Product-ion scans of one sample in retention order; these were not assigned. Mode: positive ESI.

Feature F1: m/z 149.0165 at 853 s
105.0621 100
126.9707 85
128.0237 97
130.0873 79
132.0991 61
135.1064 73
147.0262 67
149.0201 91

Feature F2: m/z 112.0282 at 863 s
84.0149 5
88.0221 5
89.0004 6
90.0181 6
93.0212 42
97.0062 6
99.0174 16
102.0231 6
103.0233 6
106.0164 7
108.0138 7
112.0291 100

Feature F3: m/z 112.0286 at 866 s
83.0143 4
84.0138 13
88.0022 4
88.0234 5
88.9522 6
92.9967 5
93.0194 64
97.0263 5
106.0293 7
109.0193 7
110.0172 5
112.0282 100

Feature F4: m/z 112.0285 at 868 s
75.0472 7
79.0163 7
90.0196 3
90.9465 5
93.0211 15
97.0304 6
99.0221 11
100.0134 5
102.0235 5
106.0129 5
107.0136 6
109.0266 7
112.0279 100

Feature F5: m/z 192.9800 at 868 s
102.9282 8
107.9465 8
114.9501 8
116.9601 12
118.9556 8
123.9616 8
126.0230 14
133.9579 9
135.0486 7
144.9581 8
145.9603 7
147.0007 12
147.0256 9
147.9543 7
148.9885 9
149.0127 7
151.9787 8
160.9554 13
164.9852 55
166.9876 7
170.9718 8
192.9781 100

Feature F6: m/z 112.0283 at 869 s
82.9851 7
84.0143 12
88.0208 6
93.0199 20
97.0256 6
99.0197 16
106.0162 10
110.0171 5
112.0269 100

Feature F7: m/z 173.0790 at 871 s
84.9614 10
97.0664 9
100.0776 8
107.9515 8
110.0576 8
112.9906 11
115.0358 32
121.0358 17
128.9727 10
130.0112 14
130.9654 9
132.0038 17
144.0834 12
149.0213 9
149.9357 12
149.9794 11
150.0133 100
154.9619 10
160.9717 5
161.0006 19
173.0801 24

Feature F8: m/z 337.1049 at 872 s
112.0297 5
151.0073 5
167.0228 8
201.0927 5
209.1548 6
220.9389 4
234.8337 4
243.0117 5
244.9991 4
245.9740 6
249.0224 5
263.0085 8
271.8474 5
274.8875 4
283.8838 5
286.8661 5
290.0156 11
297.9713 6
314.8475 5
319.2901 5
335.1239 4
337.1048 100

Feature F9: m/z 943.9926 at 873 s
293.2029 10
371.9121 8
441.3934 10
488.1155 15
503.3942 10
537.2856 11
554.2126 10
579.7720 9
608.7498 14
621.2407 13
634.2407 8
683.2848 11
696.8054 7
722.2641 10
740.7191 8
747.1776 10
748.7580 9
761.9210 8
772.7214 9
780.7989 7
922.0117 7
943.9882 100

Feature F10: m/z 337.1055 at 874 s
149.0141 5
164.0974 5
180.8942 7
184.8501 8
186.9955 7
188.9244 12
192.9439 5
192.9765 8
193.9703 9
209.8801 5
233.9790 6
245.0317 5
246.0152 6
263.0028 11
270.9968 8
283.2455 7
285.0763 7
288.0489 5
288.9878 6
295.2324 7
319.2828 9
337.1048 100

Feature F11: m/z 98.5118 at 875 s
87.0051 100
96.0098 50

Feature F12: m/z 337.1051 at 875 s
98.9853 7
112.0364 7
134.9308 7
151.0086 9
158.9651 10
176.0278 7
178.0698 10
182.9481 8
196.9306 7
205.9688 11
230.9518 8
244.9630 11
244.9892 8
249.0243 9
250.8885 7
252.8444 7
261.9127 7
263.0173 9
284.0238 9
291.8726 8
319.8770 11
337.1036 100

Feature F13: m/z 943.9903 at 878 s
238.8845 7
267.9410 11
477.7640 10
484.6852 5
503.7589 5
574.8505 8
592.4224 7
636.7606 7
644.0095 6
664.2433 5
666.8174 8
671.1152 9
681.2949 6
723.6891 9
764.2538 6
775.5071 8
783.4248 11
788.3300 5
800.7590 8
826.2357 8
852.8466 12
943.9899 100

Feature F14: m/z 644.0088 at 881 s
83.0234 12
115.0355 8
263.9143 11
316.9573 8
332.9210 8
377.9239 9
433.0444 7
439.9124 12
445.8870 8
491.8823 10
497.5420 8
509.2347 8
510.3503 8
527.0217 7
530.7982 7
553.4484 7
567.7818 9
580.5031 11
596.4112 7
612.8146 8
622.0134 8
644.0079 100

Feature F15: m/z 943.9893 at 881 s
80.9508 9
115.0372 8
135.0005 7
368.9612 7
459.8503 6
487.1801 5
498.9108 5
577.7380 10
580.5925 7
611.5594 6
618.7188 5
653.1843 5
660.3817 5
663.7137 10
698.1732 10
713.7168 7
733.2606 10
738.1611 8
748.8636 10
758.8185 5
850.0403 13
943.9898 100

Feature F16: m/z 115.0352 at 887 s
75.0091 15
88.1146 12
90.9449 17
108.9652 13
115.0364 100

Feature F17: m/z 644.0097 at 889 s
276.8056 8
382.8077 10
384.8404 8
396.9189 8
403.3105 10
438.8755 9
438.9437 10
453.2816 9
482.8752 8
487.3648 9
494.8723 10
496.8078 7
498.0929 10
500.7669 8
518.8763 9
526.3368 9
538.8565 8
557.3187 8
574.7491 8
599.2416 9
600.0445 12
644.0166 100

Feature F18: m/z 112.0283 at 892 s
84.0153 19
88.0176 8
93.0208 18
97.0137 10
98.0078 7
99.0201 20
106.0288 12
107.0187 9
112.0292 100

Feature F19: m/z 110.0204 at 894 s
87.0041 96
88.0233 57
95.0312 52
96.0098 100
97.0298 63
98.0153 48
99.0135 61

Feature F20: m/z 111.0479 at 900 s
82.0510 9
87.0045 100
90.9482 14
97.9549 15
99.9371 5
99.9443 8
109.0400 10

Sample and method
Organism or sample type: Mus musculus
MS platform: Bruker impact HD (Q-TOF)
Preparation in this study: Tissue and biofluid extracts analysed by LC-MS/MS on a Bruker impact HD Q-TOF.
Material: fetal liver
Time: embryonic day 17.5
Treatment: saline (vehicle control)
Title: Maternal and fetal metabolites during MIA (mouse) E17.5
